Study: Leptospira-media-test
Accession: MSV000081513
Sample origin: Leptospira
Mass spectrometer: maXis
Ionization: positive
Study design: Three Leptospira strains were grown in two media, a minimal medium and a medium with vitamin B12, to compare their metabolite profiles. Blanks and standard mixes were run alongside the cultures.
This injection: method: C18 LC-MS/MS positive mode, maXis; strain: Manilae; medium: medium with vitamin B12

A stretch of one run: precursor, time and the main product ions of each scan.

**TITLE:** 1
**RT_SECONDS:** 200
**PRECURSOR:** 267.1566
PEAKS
249.1452 <165>
267.1566 <1000>
//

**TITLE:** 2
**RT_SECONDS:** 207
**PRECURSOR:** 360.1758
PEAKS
360.1770 <1000>
//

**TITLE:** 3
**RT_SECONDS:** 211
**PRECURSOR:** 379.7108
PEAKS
89.0603 <718>
183.0777 <582>
331.1678 <1000>
331.2192 <465>
335.1540 <600>
347.1714 <800>
357.1743 <588>
//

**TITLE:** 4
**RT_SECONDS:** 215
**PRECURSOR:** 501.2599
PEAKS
89.0618 <66>
133.0862 <122>
155.0687 <42>
217.1019 <45>
261.1307 <48>
277.0981 <58>
305.1575 <59>
349.1816 <96>
393.2104 <87>
476.2398 <68>
498.2527 <636>
498.7534 <423>
499.2543 <181>
501.2603 <1000>
//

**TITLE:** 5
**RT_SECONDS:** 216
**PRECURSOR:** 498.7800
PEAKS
89.0602 <660>
111.0420 <386>
133.0854 <777>
155.0690 <318>
199.0952 <264>
217.0999 <611>
251.0796 <232>
261.1349 <401>
305.1557 <545>
349.1855 <540>
393.2133 <633>
437.2349 <325>
476.2406 <1000>
476.7366 <423>
//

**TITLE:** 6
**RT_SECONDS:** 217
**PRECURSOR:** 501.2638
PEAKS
87.0455 <86>
89.0597 <278>
133.0853 <187>
155.0666 <98>
177.1123 <74>
261.1273 <66>
349.1853 <119>
393.2088 <104>
437.2389 <82>
476.2331 <118>
498.2534 <637>
498.7498 <271>
499.2561 <125>
501.2602 <1000>
//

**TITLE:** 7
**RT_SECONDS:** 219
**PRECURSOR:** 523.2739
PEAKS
87.0441 <65>
89.0614 <123>
111.0451 <51>
133.0839 <88>
155.0729 <53>
349.1898 <87>
393.2121 <77>
437.2364 <46>
498.2492 <84>
498.7482 <53>
520.2635 <515>
520.7644 <350>
521.2650 <161>
523.2726 <1000>
//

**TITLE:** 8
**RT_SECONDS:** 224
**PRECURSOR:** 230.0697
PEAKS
95.0491 <58>
105.0337 <1000>
106.0356 <42>
149.0594 <861>
160.9922 <59>
179.0034 <163>
197.0125 <302>
215.0211 <333>
216.0261 <42>
//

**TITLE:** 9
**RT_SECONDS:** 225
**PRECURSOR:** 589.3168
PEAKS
89.0606 <41>
133.0854 <72>
217.1027 <19>
261.1311 <37>
305.1584 <31>
349.1862 <31>
393.2101 <37>
437.2341 <41>
564.2928 <25>
586.3025 <413>
586.8056 <234>
587.3066 <110>
587.8091 <27>
589.3120 <1000>
//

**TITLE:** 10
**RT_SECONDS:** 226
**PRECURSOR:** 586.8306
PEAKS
89.0597 <881>
133.0849 <1000>
155.0719 <320>
177.1127 <338>
199.0960 <241>
217.1036 <276>
261.1318 <495>
305.1564 <542>
349.1819 <522>
393.2076 <569>
437.2364 <587>
481.2625 <361>
564.2920 <365>
564.7921 <257>
//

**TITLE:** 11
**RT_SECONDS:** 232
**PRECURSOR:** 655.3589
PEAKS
89.0604 <52>
133.0859 <90>
177.1119 <35>
261.1318 <18>
305.1573 <31>
349.1812 <32>
393.2102 <43>
437.2354 <51>
481.2635 <39>
652.3432 <297>
652.8433 <182>
653.3475 <111>
653.8433 <32>
655.3519 <1000>
//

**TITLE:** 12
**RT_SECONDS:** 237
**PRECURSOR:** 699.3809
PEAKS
89.0609 <53>
133.0858 <119>
177.1118 <28>
305.1537 <26>
349.1842 <51>
393.2071 <48>
437.2335 <43>
481.2633 <47>
525.2900 <28>
696.3679 <285>
696.8698 <210>
697.3741 <107>
697.8755 <38>
699.3774 <1000>
//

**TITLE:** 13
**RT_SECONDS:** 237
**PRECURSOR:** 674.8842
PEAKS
87.0455 <122>
89.0603 <500>
131.0724 <111>
133.0857 <1000>
137.0602 <136>
155.0690 <141>
175.0993 <91>
177.1115 <370>
221.1409 <115>
243.1204 <88>
283.1799 <83>
393.2117 <110>
419.2232 <78>
437.2370 <177>
//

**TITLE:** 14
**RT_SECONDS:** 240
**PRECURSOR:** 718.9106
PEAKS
89.0603 <435>
113.0576 <109>
133.0852 <1000>
177.1119 <284>
195.1211 <123>
221.1363 <114>
239.1492 <135>
287.1484 <211>
305.1588 <135>
393.2132 <222>
437.2358 <332>
481.2591 <266>
525.2885 <236>
569.3152 <222>
//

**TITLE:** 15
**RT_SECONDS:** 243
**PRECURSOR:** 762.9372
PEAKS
89.0600 <563>
133.0858 <1000>
134.0885 <186>
155.0700 <106>
177.1114 <406>
199.0922 <127>
287.1481 <136>
305.1504 <158>
331.1763 <154>
349.1884 <146>
393.2097 <217>
481.2629 <175>
525.2845 <163>
622.0324 <133>
//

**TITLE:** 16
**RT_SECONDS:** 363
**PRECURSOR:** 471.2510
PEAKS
195.0028 <99>
228.9784 <98>
308.9447 <89>
311.1911 <83>
311.2581 <413>
312.2628 <82>
351.2521 <78>
413.2043 <142>
429.1708 <89>
431.2173 <958>
432.2205 <119>
447.1821 <1000>
448.1867 <266>
465.1924 <132>
//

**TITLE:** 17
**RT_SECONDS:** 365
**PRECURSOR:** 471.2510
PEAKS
154.9416 <54>
195.0027 <62>
210.9673 <60>
228.9789 <125>
308.9461 <77>
311.2582 <442>
312.2589 <76>
351.2536 <69>
391.1546 <59>
413.2072 <138>
431.2157 <1000>
432.2093 <78>
447.1820 <699>
448.1850 <208>
//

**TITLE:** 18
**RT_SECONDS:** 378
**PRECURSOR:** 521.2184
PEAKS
86.0973 <50>
104.1085 <233>
125.0021 <64>
184.0735 <1000>
185.0781 <57>
210.9631 <41>
228.9771 <65>
246.9888 <42>
258.1078 <60>
337.2747 <92>
447.1786 <229>
448.1854 <84>
502.3315 <42>
//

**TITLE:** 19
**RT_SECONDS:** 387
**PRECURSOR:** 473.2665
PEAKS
172.9515 <94>
195.0039 <109>
228.9773 <94>
308.9443 <197>
313.2733 <688>
314.2757 <120>
326.9540 <113>
364.9714 <139>
415.2220 <141>
433.2328 <1000>
434.2349 <123>
449.1970 <440>
450.2053 <78>
467.2088 <268>
//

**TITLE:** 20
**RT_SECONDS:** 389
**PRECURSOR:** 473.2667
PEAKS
120.9673 <74>
172.9534 <68>
195.0018 <106>
308.9451 <179>
313.2745 <544>
314.2768 <122>
326.9603 <69>
364.9704 <86>
415.2231 <129>
433.2328 <1000>
434.2364 <136>
449.2000 <258>
450.1987 <88>
467.2070 <233>
//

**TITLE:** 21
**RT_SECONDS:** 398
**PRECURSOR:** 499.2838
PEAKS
120.9665 <124>
195.0033 <134>
325.2713 <45>
339.2184 <41>
339.2885 <351>
340.2924 <82>
441.2427 <120>
459.2482 <1000>
460.2518 <141>
475.2157 <259>
476.2213 <85>
//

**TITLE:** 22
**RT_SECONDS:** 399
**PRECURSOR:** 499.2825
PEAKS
120.9656 <99>
195.0058 <91>
313.2695 <54>
325.2803 <57>
339.2897 <375>
340.2919 <80>
380.2844 <49>
441.2364 <86>
442.2407 <50>
457.2022 <63>
459.2475 <1000>
460.2527 <157>
475.2100 <321>
476.2164 <58>
//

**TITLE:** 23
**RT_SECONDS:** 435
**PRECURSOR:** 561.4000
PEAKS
561.3294 <67>
561.3973 <1000>
//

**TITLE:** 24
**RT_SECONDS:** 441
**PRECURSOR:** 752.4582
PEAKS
89.0593 <51>
133.0858 <79>
283.2634 <441>
284.2673 <72>
749.4424 <92>
749.9447 <57>
750.4499 <71>
752.4484 <1000>
//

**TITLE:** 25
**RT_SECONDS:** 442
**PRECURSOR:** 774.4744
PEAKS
89.0609 <70>
133.0861 <79>
283.2639 <257>
284.2539 <45>
311.2943 <39>
327.2047 <39>
525.2834 <44>
771.4651 <73>
771.9536 <101>
772.4685 <61>
774.4633 <1000>
//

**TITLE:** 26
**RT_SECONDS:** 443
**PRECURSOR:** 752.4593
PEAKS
89.0596 <39>
133.0857 <84>
134.0872 <34>
177.0955 <32>
283.2632 <354>
284.2710 <74>
437.2380 <44>
481.2692 <45>
569.3021 <37>
749.4406 <190>
749.9418 <144>
752.4557 <1000>
//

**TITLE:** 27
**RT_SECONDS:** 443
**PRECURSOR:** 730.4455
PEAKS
133.0882 <49>
177.1090 <60>
283.2628 <362>
284.2669 <52>
393.2143 <30>
481.2687 <41>
727.4332 <129>
727.9389 <66>
728.4337 <41>
730.4399 <1000>
//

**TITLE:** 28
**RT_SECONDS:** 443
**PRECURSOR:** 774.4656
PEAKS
133.0860 <142>
283.2645 <439>
284.2660 <78>
525.2898 <42>
771.4628 <156>
771.9623 <163>
772.4563 <113>
774.4689 <1000>
//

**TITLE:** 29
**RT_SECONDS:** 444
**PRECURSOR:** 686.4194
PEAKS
133.0870 <75>
283.2637 <333>
284.2631 <104>
683.4099 <161>
683.9131 <73>
684.4103 <49>
686.4149 <1000>
//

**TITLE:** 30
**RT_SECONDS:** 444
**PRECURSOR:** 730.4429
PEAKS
87.0451 <28>
89.0611 <45>
99.0440 <33>
133.0848 <44>
177.1137 <30>
243.1203 <28>
283.2620 <377>
284.2667 <76>
349.1815 <42>
437.2287 <27>
727.4312 <203>
727.9252 <80>
728.4326 <69>
730.4404 <1000>
//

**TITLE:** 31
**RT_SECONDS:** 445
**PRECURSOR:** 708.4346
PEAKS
89.0607 <41>
133.0847 <88>
283.2639 <294>
284.2667 <78>
393.2243 <23>
419.2295 <31>
525.2854 <42>
705.4158 <116>
705.9185 <126>
706.4189 <47>
706.9220 <36>
708.4286 <1000>
//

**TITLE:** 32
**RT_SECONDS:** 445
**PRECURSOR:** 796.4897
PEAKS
89.0609 <43>
133.0868 <92>
155.0721 <34>
283.1761 <22>
283.2621 <363>
284.2677 <88>
305.1613 <28>
569.3037 <21>
793.4675 <99>
793.9709 <109>
794.4715 <74>
796.4813 <1000>
//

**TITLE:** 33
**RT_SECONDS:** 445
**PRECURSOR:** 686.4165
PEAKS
177.1145 <37>
283.2611 <365>
284.2656 <122>
683.4054 <146>
683.9117 <102>
684.4080 <59>
684.9062 <30>
686.4166 <1000>
//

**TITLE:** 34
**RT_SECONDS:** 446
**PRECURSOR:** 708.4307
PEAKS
89.0604 <54>
111.0458 <26>
131.0702 <35>
133.0874 <68>
243.1219 <27>
283.2646 <490>
284.2668 <72>
309.2821 <26>
393.2148 <44>
481.2625 <32>
705.4140 <113>
705.9214 <128>
706.4184 <58>
708.4268 <1000>
//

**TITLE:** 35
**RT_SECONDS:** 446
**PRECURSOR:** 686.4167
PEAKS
89.0598 <64>
133.0854 <77>
155.0702 <25>
177.1149 <47>
283.2633 <393>
284.2657 <99>
309.2784 <53>
683.4065 <183>
683.9031 <68>
684.4058 <95>
684.9062 <34>
686.4164 <1000>
//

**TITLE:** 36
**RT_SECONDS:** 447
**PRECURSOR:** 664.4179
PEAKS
89.0597 <125>
133.0883 <160>
155.0698 <125>
283.2632 <1000>
284.2645 <286>
339.2888 <291>
340.2946 <140>
393.1992 <64>
437.2380 <77>
622.0217 <157>
661.3923 <327>
661.8970 <238>
662.3984 <142>
662.7119 <75>
//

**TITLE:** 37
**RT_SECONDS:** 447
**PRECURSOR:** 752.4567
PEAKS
89.0600 <47>
133.0860 <97>
177.1124 <53>
283.2623 <406>
284.2651 <64>
437.2280 <23>
481.2587 <23>
749.4444 <130>
749.9484 <106>
750.4424 <66>
752.4537 <1000>
//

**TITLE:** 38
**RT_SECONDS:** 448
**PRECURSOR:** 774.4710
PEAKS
89.0593 <18>
133.0859 <104>
177.1100 <16>
283.2632 <367>
284.2664 <67>
309.2813 <18>
331.1744 <22>
481.2677 <23>
507.2777 <17>
771.4539 <126>
771.9540 <73>
772.4576 <69>
772.9588 <28>
774.4663 <1000>
//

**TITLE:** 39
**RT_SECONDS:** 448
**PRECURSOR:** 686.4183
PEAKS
89.0580 <30>
131.0681 <23>
133.0858 <104>
175.0997 <21>
177.1149 <28>
283.2625 <411>
284.2672 <102>
309.2795 <49>
393.2164 <21>
683.4040 <149>
683.9100 <92>
684.4092 <82>
684.9089 <25>
686.4128 <1000>
//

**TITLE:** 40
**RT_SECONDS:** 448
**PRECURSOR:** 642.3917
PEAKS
111.0450 <41>
133.0852 <119>
177.1110 <89>
283.2628 <583>
284.2666 <110>
309.2729 <58>
313.2752 <63>
509.2504 <45>
639.3743 <120>
639.7118 <46>
639.8818 <161>
640.3920 <40>
642.3900 <1000>
//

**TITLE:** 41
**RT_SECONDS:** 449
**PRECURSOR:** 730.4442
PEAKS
89.0592 <48>
133.0645 <20>
133.0860 <81>
155.0685 <21>
177.1105 <61>
283.2635 <454>
284.2679 <109>
287.1492 <26>
481.2623 <23>
727.4312 <146>
727.9344 <108>
728.4324 <68>
728.9334 <24>
730.4401 <1000>
//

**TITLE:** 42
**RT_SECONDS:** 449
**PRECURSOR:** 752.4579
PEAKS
89.0592 <43>
133.0848 <75>
177.1132 <46>
283.2627 <471>
284.2678 <76>
311.2965 <19>
749.4404 <122>
749.9484 <122>
750.4454 <63>
750.9510 <30>
752.4537 <1000>
//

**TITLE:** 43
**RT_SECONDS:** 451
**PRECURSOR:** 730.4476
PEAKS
89.0607 <51>
133.0860 <99>
177.1123 <25>
283.2628 <435>
284.2681 <103>
285.2664 <27>
287.1504 <18>
481.2650 <21>
727.4307 <170>
727.9340 <142>
728.4362 <65>
728.9337 <22>
730.4397 <1000>
//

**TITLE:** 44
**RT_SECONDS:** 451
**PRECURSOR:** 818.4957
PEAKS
89.0592 <56>
133.0833 <125>
177.1096 <28>
255.2295 <37>
283.2622 <442>
284.2654 <95>
305.1566 <34>
309.2781 <60>
375.2006 <29>
437.2363 <30>
815.4801 <110>
815.9866 <174>
816.4947 <57>
818.4927 <1000>
//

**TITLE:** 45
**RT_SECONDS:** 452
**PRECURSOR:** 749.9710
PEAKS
87.0434 <47>
89.0608 <92>
133.0846 <191>
177.1119 <118>
199.0910 <50>
217.1059 <47>
283.2631 <1000>
284.2660 <170>
285.2712 <48>
287.1467 <40>
375.1985 <45>
437.2349 <58>
481.2590 <46>
//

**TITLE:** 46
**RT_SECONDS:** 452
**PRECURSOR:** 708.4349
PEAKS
89.0612 <56>
133.0859 <92>
177.1112 <51>
283.2632 <498>
284.2662 <88>
285.2671 <21>
309.2739 <20>
481.2690 <27>
705.4193 <161>
705.9221 <121>
706.4189 <41>
708.4260 <1000>
//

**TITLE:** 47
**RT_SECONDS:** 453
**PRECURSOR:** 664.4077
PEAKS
89.0609 <48>
133.0844 <71>
177.1116 <38>
283.2629 <608>
284.2671 <116>
309.2783 <51>
339.2885 <57>
437.2346 <31>
481.2607 <35>
661.3934 <224>
661.8909 <117>
662.3938 <67>
662.8996 <32>
664.3999 <1000>
//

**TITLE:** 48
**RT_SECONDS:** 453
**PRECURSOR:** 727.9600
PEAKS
89.0589 <82>
133.0849 <151>
137.0592 <43>
177.1130 <114>
283.2635 <1000>
284.2672 <183>
287.1492 <57>
481.2589 <51>
//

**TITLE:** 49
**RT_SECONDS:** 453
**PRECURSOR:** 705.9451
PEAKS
89.0610 <76>
133.0854 <128>
177.1107 <51>
255.2295 <42>
283.2157 <43>
283.2640 <1000>
284.2653 <192>
309.2808 <61>
481.2664 <42>
//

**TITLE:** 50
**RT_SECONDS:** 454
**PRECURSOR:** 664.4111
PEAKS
87.0444 <45>
89.0593 <91>
133.0859 <219>
177.1092 <65>
195.1200 <41>
283.2633 <1000>
284.2677 <195>
309.2796 <102>
339.2901 <93>
622.0256 <48>
661.3881 <265>
661.8898 <191>
662.3980 <97>
662.7182 <48>
//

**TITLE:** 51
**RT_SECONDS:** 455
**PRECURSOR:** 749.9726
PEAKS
89.0614 <96>
133.0864 <183>
177.1144 <91>
283.2637 <1000>
284.2654 <157>
309.2785 <55>
//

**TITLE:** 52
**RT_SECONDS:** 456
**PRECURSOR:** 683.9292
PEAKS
89.0607 <71>
133.0868 <159>
137.0603 <44>
155.0682 <46>
177.1118 <91>
239.2334 <46>
283.2621 <1000>
284.2640 <146>
287.1505 <45>
309.2870 <49>
//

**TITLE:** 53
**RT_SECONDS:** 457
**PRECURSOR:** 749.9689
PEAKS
89.0605 <111>
133.0849 <132>
175.0955 <59>
177.1118 <80>
283.2630 <1000>
284.2659 <177>
309.2760 <72>
311.2966 <120>
//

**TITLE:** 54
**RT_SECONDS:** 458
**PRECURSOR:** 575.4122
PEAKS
283.2637 <134>
284.2670 <25>
309.2787 <27>
573.3389 <52>
573.8466 <25>
575.4137 <1000>
//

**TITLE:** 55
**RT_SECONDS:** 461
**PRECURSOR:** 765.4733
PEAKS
89.0595 <194>
133.0869 <366>
134.0889 <121>
177.1114 <225>
283.2612 <148>
305.1559 <148>
309.2789 <1000>
310.2894 <120>
311.2929 <131>
708.4323 <159>
762.4639 <277>
762.9569 <244>
//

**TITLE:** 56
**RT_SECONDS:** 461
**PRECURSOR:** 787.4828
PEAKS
133.0854 <125>
305.1578 <69>
309.2788 <771>
310.2797 <112>
311.3087 <50>
481.2660 <62>
752.4555 <69>
784.4560 <102>
784.9647 <99>
785.4692 <129>
787.4750 <1000>
//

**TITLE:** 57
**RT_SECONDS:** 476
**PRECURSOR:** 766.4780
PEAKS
89.0590 <61>
133.0841 <85>
311.2953 <390>
312.3010 <152>
393.2080 <58>
525.2917 <47>
763.4355 <63>
763.9564 <72>
766.4694 <1000>
//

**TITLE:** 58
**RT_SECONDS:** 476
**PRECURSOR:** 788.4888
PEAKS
89.0611 <59>
311.2945 <333>
312.2996 <54>
349.1787 <42>
375.2039 <50>
569.3094 <44>
785.4706 <106>
785.9824 <54>
786.4872 <48>
788.4843 <1000>
//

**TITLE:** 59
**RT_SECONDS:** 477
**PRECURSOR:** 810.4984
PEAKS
89.0601 <37>
133.0859 <149>
177.1122 <79>
311.2935 <450>
312.3003 <77>
525.2901 <36>
807.4814 <48>
807.9879 <72>
810.4966 <1000>
//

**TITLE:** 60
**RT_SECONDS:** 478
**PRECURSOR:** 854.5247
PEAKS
133.0685 <46>
133.0888 <71>
177.1120 <65>
311.2934 <505>
312.2960 <230>
788.4781 <48>
832.5164 <72>
850.5550 <46>
851.5008 <64>
851.5327 <83>
852.0087 <67>
852.5438 <47>
852.9791 <78>
854.5198 <1000>
//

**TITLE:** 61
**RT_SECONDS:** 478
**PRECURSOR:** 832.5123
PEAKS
89.0606 <48>
133.0870 <62>
177.1105 <46>
311.2936 <345>
437.2477 <35>
569.3206 <35>
829.4905 <84>
829.9983 <44>
830.0341 <51>
832.5062 <1000>
//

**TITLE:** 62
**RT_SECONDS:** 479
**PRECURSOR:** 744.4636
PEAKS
89.0602 <30>
133.0850 <79>
177.1126 <25>
199.0970 <30>
311.2956 <386>
312.2970 <64>
635.4696 <27>
741.3916 <27>
741.4517 <62>
741.9510 <72>
742.4457 <51>
742.9408 <30>
744.4565 <1000>
//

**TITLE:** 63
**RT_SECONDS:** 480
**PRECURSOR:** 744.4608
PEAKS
133.0848 <84>
155.0735 <27>
177.1101 <49>
221.1445 <23>
311.2960 <496>
312.2981 <92>
393.2044 <24>
635.4606 <39>
741.4454 <113>
741.9502 <63>
742.4603 <35>
744.4551 <1000>
//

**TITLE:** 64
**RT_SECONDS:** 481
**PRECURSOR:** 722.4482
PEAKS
89.0596 <39>
133.0844 <90>
177.1114 <45>
311.2955 <435>
312.3027 <36>
375.2073 <26>
578.5242 <77>
579.5266 <30>
719.4437 <77>
719.9433 <43>
720.4321 <36>
722.4413 <1000>
//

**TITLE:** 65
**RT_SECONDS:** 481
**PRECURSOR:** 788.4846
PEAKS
89.0608 <39>
133.0862 <78>
177.1112 <40>
311.2928 <395>
312.2975 <94>
481.2632 <20>
525.2999 <24>
722.4426 <36>
722.9470 <22>
763.9583 <19>
785.4743 <39>
785.9847 <34>
786.4755 <42>
788.4819 <1000>
//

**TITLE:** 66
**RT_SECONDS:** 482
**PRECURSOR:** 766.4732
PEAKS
89.0604 <36>
111.0425 <27>
133.0852 <79>
177.1112 <45>
311.2943 <456>
312.2982 <96>
331.1746 <19>
349.1854 <20>
763.4603 <64>
763.9678 <38>
764.4670 <24>
766.4700 <1000>
//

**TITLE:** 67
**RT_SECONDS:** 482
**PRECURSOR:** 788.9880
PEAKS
89.0604 <59>
133.0856 <106>
155.0719 <23>
177.1067 <29>
311.2951 <481>
312.2966 <101>
313.3031 <28>
349.1895 <23>
481.2621 <32>
700.4316 <23>
785.4722 <64>
785.9752 <70>
786.4814 <45>
788.9849 <1000>
//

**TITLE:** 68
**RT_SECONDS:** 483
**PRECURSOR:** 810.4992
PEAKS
89.0598 <34>
133.0874 <91>
177.1111 <28>
311.2953 <520>
312.2998 <128>
331.1804 <24>
437.2350 <27>
481.2658 <22>
744.4545 <27>
807.4925 <59>
807.9858 <53>
808.4872 <32>
808.9897 <24>
810.4948 <1000>
//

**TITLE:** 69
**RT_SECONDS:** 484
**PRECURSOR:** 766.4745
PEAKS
89.0605 <48>
133.0841 <79>
177.1098 <26>
267.2670 <18>
287.1470 <20>
311.2960 <396>
312.2975 <117>
313.3018 <19>
331.1723 <17>
393.2136 <18>
763.4639 <56>
763.9669 <49>
764.4672 <25>
766.4680 <1000>
//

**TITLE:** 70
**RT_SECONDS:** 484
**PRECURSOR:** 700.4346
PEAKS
89.0602 <19>
133.0858 <56>
177.1126 <40>
287.1471 <26>
311.2950 <423>
312.2999 <98>
697.4180 <43>
697.9201 <34>
698.4274 <41>
700.4288 <1000>
//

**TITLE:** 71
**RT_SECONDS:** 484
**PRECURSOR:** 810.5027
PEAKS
133.0863 <74>
177.1127 <46>
311.2958 <485>
312.2985 <48>
437.2306 <25>
722.4451 <27>
744.4562 <26>
744.9584 <26>
788.9774 <27>
807.4827 <40>
807.9882 <76>
808.5080 <28>
808.9927 <26>
810.4929 <1000>
//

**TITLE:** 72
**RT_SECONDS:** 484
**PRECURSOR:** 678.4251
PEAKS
89.0614 <37>
111.0439 <26>
133.0859 <123>
177.1130 <22>
243.1176 <25>
311.2945 <424>
312.2996 <93>
375.2070 <20>
393.2221 <23>
675.3988 <69>
675.9073 <42>
676.4236 <45>
678.4157 <1000>
//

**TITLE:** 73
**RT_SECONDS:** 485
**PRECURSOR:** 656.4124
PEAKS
115.0844 <81>
311.2958 <1000>
312.2986 <244>
379.3321 <102>
636.7112 <90>
653.3919 <237>
653.8925 <120>
654.4257 <79>
//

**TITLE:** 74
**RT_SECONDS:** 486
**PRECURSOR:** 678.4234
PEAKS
89.0614 <67>
133.0859 <60>
177.1116 <35>
199.0949 <26>
287.1520 <21>
311.2939 <495>
312.2988 <115>
675.4053 <60>
675.4828 <28>
675.9074 <77>
678.4178 <1000>
//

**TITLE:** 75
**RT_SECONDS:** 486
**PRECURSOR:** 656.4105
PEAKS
89.0607 <87>
115.0885 <43>
133.0856 <130>
177.1136 <42>
311.2953 <714>
312.2990 <120>
653.3920 <79>
653.8987 <41>
654.3990 <54>
656.4036 <1000>
//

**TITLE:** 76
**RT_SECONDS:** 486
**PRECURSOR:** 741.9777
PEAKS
89.0603 <101>
133.0869 <168>
177.1116 <63>
305.1597 <41>
311.2951 <1000>
312.2997 <199>
437.2395 <55>
//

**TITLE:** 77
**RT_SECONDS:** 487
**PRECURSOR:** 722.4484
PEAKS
89.0601 <31>
133.0856 <98>
177.1116 <31>
311.2940 <501>
312.2976 <92>
578.5233 <34>
719.4335 <84>
719.9346 <56>
720.4427 <34>
722.4431 <1000>
//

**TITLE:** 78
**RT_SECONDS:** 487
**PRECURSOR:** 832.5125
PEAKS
89.0596 <38>
133.0820 <39>
177.1107 <47>
311.2955 <510>
312.2992 <116>
744.9623 <46>
745.4758 <28>
766.4737 <32>
766.9676 <43>
810.4914 <42>
829.5002 <90>
830.0066 <67>
830.5036 <34>
832.5073 <1000>
//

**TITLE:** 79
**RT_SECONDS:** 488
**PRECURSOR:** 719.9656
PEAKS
89.0595 <106>
133.0849 <204>
177.1137 <57>
311.2946 <1000>
312.2982 <242>
331.1778 <40>
437.2387 <59>
577.5185 <252>
578.5239 <137>
717.4774 <160>
//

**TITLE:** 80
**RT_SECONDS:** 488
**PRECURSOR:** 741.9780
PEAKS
89.0606 <100>
133.0859 <148>
177.1117 <68>
311.2945 <1000>
312.2974 <272>
313.3027 <41>
393.2074 <40>
437.2353 <70>
481.2604 <46>
525.2933 <41>
//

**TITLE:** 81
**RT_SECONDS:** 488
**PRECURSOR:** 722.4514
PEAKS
89.0607 <39>
133.0865 <98>
177.1122 <36>
311.2948 <554>
312.2974 <121>
313.3025 <23>
578.5270 <39>
719.4324 <79>
719.9403 <81>
722.4425 <1000>
//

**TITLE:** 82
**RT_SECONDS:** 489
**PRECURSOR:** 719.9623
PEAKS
89.0606 <55>
133.0850 <213>
177.1106 <67>
311.2944 <1000>
312.2990 <289>
313.2955 <41>
577.5226 <291>
578.5275 <63>
634.3888 <50>
717.4869 <119>
//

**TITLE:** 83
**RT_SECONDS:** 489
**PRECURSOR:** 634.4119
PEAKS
89.0608 <125>
133.0854 <255>
287.1445 <71>
311.2953 <1000>
312.2982 <276>
313.3046 <59>
349.1867 <67>
631.3843 <192>
//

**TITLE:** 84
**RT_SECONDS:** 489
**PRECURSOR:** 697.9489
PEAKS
89.0596 <83>
133.0855 <156>
177.1130 <66>
221.1372 <46>
311.2932 <1000>
312.2975 <212>
437.2379 <41>
//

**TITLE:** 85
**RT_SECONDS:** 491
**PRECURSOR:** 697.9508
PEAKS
133.0849 <138>
311.2948 <1000>
312.2979 <176>
//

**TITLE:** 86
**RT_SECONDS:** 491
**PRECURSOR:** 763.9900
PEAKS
89.0607 <52>
133.0858 <155>
177.1119 <72>
311.2943 <1000>
312.3015 <140>
678.4165 <77>
700.4321 <60>
760.4959 <47>
761.4971 <151>
//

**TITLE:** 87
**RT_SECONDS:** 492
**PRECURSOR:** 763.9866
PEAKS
133.0867 <100>
177.1099 <65>
199.0930 <63>
243.1221 <71>
311.2952 <1000>
312.2981 <385>
437.2368 <57>
678.4126 <87>
678.9335 <88>
700.4299 <65>
700.9384 <76>
760.4899 <345>
761.4963 <328>
//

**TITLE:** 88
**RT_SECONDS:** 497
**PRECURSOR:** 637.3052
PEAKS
311.2943 <420>
312.2991 <77>
337.0263 <376>
393.0890 <356>
469.1130 <94>
525.1791 <270>
526.1842 <125>
581.2446 <1000>
582.2463 <418>
583.2488 <109>
634.3925 <399>
634.8953 <208>
635.3906 <135>
637.3043 <455>
//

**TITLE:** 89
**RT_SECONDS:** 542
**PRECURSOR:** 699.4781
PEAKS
105.0689 <48>
355.2998 <69>
384.3258 <1000>
385.3301 <173>
386.3376 <48>
401.3534 <561>
402.3571 <138>
665.5986 <421>
666.6035 <113>
699.4778 <444>
//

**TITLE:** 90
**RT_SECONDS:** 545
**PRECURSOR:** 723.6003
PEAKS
578.5229 <18>
579.5298 <48>
723.6041 <1000>
//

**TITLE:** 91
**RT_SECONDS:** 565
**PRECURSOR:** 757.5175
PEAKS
756.4793 <48>
757.0070 <79>
757.5163 <1000>
//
